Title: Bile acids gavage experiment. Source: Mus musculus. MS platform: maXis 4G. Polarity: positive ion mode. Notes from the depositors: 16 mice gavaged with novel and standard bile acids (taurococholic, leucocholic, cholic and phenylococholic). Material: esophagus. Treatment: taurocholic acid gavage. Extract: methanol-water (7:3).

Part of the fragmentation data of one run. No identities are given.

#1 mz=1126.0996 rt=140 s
strong (>30%): 188.0716 205.0981
medium (5-30%): 189.0767 227.0777 922.0106 923.0056
weak (<5%): 144.0846 207.1120 222.0570

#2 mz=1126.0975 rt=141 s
strong (>30%): 188.0700 205.0971
medium (5-30%): 189.0749 206.1010 922.0032

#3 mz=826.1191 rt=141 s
strong (>30%): 188.0720 622.0287
medium (5-30%): 118.0665 132.0849 189.0769 205.0956 227.0776 249.0545 285.1687 623.0309
weak (<5%): 291.0763 775.7915

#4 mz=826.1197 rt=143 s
strong (>30%): 188.0737 205.0988 622.0316
medium (5-30%): 159.0908 189.0750 204.0664 227.0837 502.0836 623.0296 643.9975

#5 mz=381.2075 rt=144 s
strong (>30%): 136.0642 188.0591 252.0728
medium (5-30%): 105.0802 132.1039 192.0486 206.0638 234.0642 246.0221 252.0320
weak (<5%): 120.0815 268.1783

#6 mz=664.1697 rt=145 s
strong (>30%): 293.0981 437.1505 566.1942 664.1758
medium (5-30%): 145.0595 159.0623 177.0135 177.0342 231.0352 235.0355 259.1081 262.1237 288.0672 308.1039 335.0890 357.0806 419.1340 438.1588 439.1486 491.1583 503.1736 535.1375 548.1844 549.1545 567.2001 568.1972 589.1361 622.0211

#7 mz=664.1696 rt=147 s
strong (>30%): 293.1004 437.1516 566.1921
medium (5-30%): 159.0588 177.0340 231.0461 254.0611 259.1113 261.1295 294.1023 295.0941 306.0739 438.1530 439.1475 491.1533 503.1627 535.1343 548.1853 567.1933 568.1884 622.0338 664.1719
weak (<5%): 175.0556 184.0967 209.0033 288.0746 325.1045

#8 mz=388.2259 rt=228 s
strong (>30%): 343.2037 344.2084 371.2007
medium (5-30%): 96.0717 180.1526 186.0856 261.2304 263.2130 285.1308 315.1757 323.2353 345.1972 372.2067

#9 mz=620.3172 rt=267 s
strong (>30%): 455.9833 477.9802 540.0042 558.0179
medium (5-30%): 101.9954 109.1065 145.0646 151.0206 161.1347 177.0349 224.9822 233.0566 245.9315 274.9352 285.9531 288.9319 289.9441 292.9238 309.9512 329.9553 351.9584 353.9569 393.9711 415.9768 435.9736 475.9883 541.0234 559.0322

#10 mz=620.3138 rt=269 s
strong (>30%): 540.0049
medium (5-30%): 164.9612 184.0707 198.1327 269.9315 289.9380 290.9207 306.0694 308.0905 331.9554 351.9608 353.9559 354.9542 370.2431 393.9600 393.9840 395.9721 413.9886 415.9781 455.9772 457.9805 475.9938 477.9970 529.7167 539.9286 540.9952 558.0133 602.0419

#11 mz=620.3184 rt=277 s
strong (>30%): 415.9710 455.2568 455.9897 477.9920 540.0035 558.0161
medium (5-30%): 125.9958 129.1072 177.0383 184.0672 203.0417 230.1243 248.9748 266.1399 268.9826 277.2300 278.2181 289.9480 331.9519 333.1443 351.9542 352.2230 393.9661 456.2603 462.1903 475.9950 540.9983 602.0285

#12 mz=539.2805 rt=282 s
strong (>30%): 148.0065 484.2483
medium (5-30%): 337.2528 377.2443 395.2546 396.2593 413.2679 414.2639 485.2472 502.2616 503.2615 520.2690 521.2713
weak (<5%): 149.0085 150.0019
